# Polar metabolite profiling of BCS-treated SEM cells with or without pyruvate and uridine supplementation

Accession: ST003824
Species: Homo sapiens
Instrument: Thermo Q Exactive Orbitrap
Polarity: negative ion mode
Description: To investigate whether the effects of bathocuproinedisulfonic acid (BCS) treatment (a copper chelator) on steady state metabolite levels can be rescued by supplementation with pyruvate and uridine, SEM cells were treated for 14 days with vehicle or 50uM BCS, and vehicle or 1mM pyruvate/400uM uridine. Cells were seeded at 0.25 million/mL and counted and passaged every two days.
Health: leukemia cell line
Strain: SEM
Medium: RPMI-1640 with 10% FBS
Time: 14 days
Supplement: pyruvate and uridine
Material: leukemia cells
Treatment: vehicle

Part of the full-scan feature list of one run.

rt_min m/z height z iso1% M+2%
11.85 289.949 1.7e5 - - -
11.85 306.015 1.3e5 - - -
11.85 128.968 1.2e5 - - -
11.85 90.992 1.2e5 - - -
11.85 88.985 1.1e5 - - -
11.85 166.975 1.0e5 - - -
11.85 132.995 1.0e5 - - -
11.85 202.941 7.4e4 - - -
11.85 364.052 6.5e4 - - -
11.87 265.020 6.3e5 1 10 -
11.87 290.947 2.4e5 1 11 13
11.87 110.970 2.3e5 - - -
11.87 273.006 2.2e5 - - -
11.87 257.981 1.6e5 - - -
11.87 312.943 1.4e5 1 7 -
11.87 88.991 9.7e4 - - -
11.87 425.038 9.3e4 - - -
11.87 125.006 7.0e4 - - -
11.89 611.147 1.2e5 - - -
11.89 289.000 6.5e4 - - -
11.90 106.996 6.4e5 - - -
11.90 200.965 3.7e5 - - -
11.90 287.953 3.6e5 - - -
11.90 209.976 2.2e5 - - -
11.90 588.076 1.5e5 1 22 -
11.90 175.033 1.1e5 - - -
11.90 198.954 7.4e4 - - -
11.90 402.926 6.7e4 - - -
11.93 366.927 2.6e5 1 21 -
11.93 177.029 1.8e5 - - -
11.93 197.913 1.1e5 - - -
11.93 348.917 8.3e4 - - -
11.93 269.942 8.2e4 - - -
11.93 365.931 7.9e4 - - -
11.95 204.999 2.3e5 - - -
11.95 281.015 2.1e5 - - -
11.95 138.970 1.0e5 - - -
11.98 106.996 7.6e5 - - -
11.98 96.960 4.9e5 - - -
11.98 112.988 3.5e5 - - -
11.98 108.004 2.6e5 - - -
11.98 208.937 7.2e4 - - -
12.00 410.046 3.1e5 1 30 -
12.00 617.155 1.2e5 1 34 -
12.00 93.019 8.0e4 - - -
12.03 391.032 1.4e6 1 12 -
12.03 408.046 6.3e5 - - -
12.03 390.036 3.2e5 - - -
12.03 198.986 2.7e5 - - -
12.03 272.041 2.3e5 1 12 -
12.03 138.970 2.1e5 - - -
12.03 118.942 1.4e5 - - -
12.03 92.022 1.2e5 - - -
12.03 261.072 9.0e4 - - -
12.05 216.909 2.3e5 - - -
12.05 272.992 1.1e5 - - -
12.05 492.932 9.1e4 - - -
12.08 96.960 1.5e6 - - -
12.08 142.014 4.5e5 - - -
12.08 194.928 3.7e5 - - -
12.08 463.003 1.8e5 1 22 -
12.08 98.956 6.8e4 - - -
12.10 186.004 1.0e6 1 8 -
12.10 121.029 6.7e5 1 8 -
12.10 602.908 1.3e5 1 19 20
12.10 154.007 9.6e4 - - -
12.10 288.917 8.8e4 - - -
12.10 293.051 8.4e4 1 7 -
12.12 365.036 4.2e5 1 17 -
12.12 434.039 7.1e4 - - -
12.13 125.024 1.3e6 1 6 -
12.13 123.009 1.2e6 1 8 -
12.13 504.929 1.2e6 1 25 13
12.13 112.988 2.1e5 - - -
12.13 397.966 1.7e5 - - -
12.13 319.989 1.6e5 - - -
12.13 197.909 1.3e5 - - -
12.13 392.903 8.1e4 1 23 -
12.13 169.015 6.7e4 - - -
12.15 425.038 7.9e4 - - -
12.16 402.995 3.7e5 1 14 -
12.16 442.017 2.3e5 - - -
12.16 493.945 1.1e5 2 54 -
12.16 526.912 8.3e4 - - -
12.16 141.019 8.1e4 - - -
12.16 154.009 7.2e4 - - -
12.18 251.961 5.2e5 2 27 -
12.18 87.009 3.6e5 - - -
12.18 381.048 2.6e5 1 25 -
12.18 371.974 8.8e4 - - -
12.18 93.001 8.7e4 - - -
12.18 78.959 8.7e4 - - -
12.18 252.960 8.4e4 - - -
12.20 363.037 2.0e5 - - -
12.21 415.955 6.6e5 1 10 -
12.21 437.924 2.3e5 1 18 -
12.21 111.020 1.2e5 - - -
12.21 293.997 8.4e4 - - -
12.21 380.051 8.1e4 - - -
12.21 109.041 7.5e4 - - -
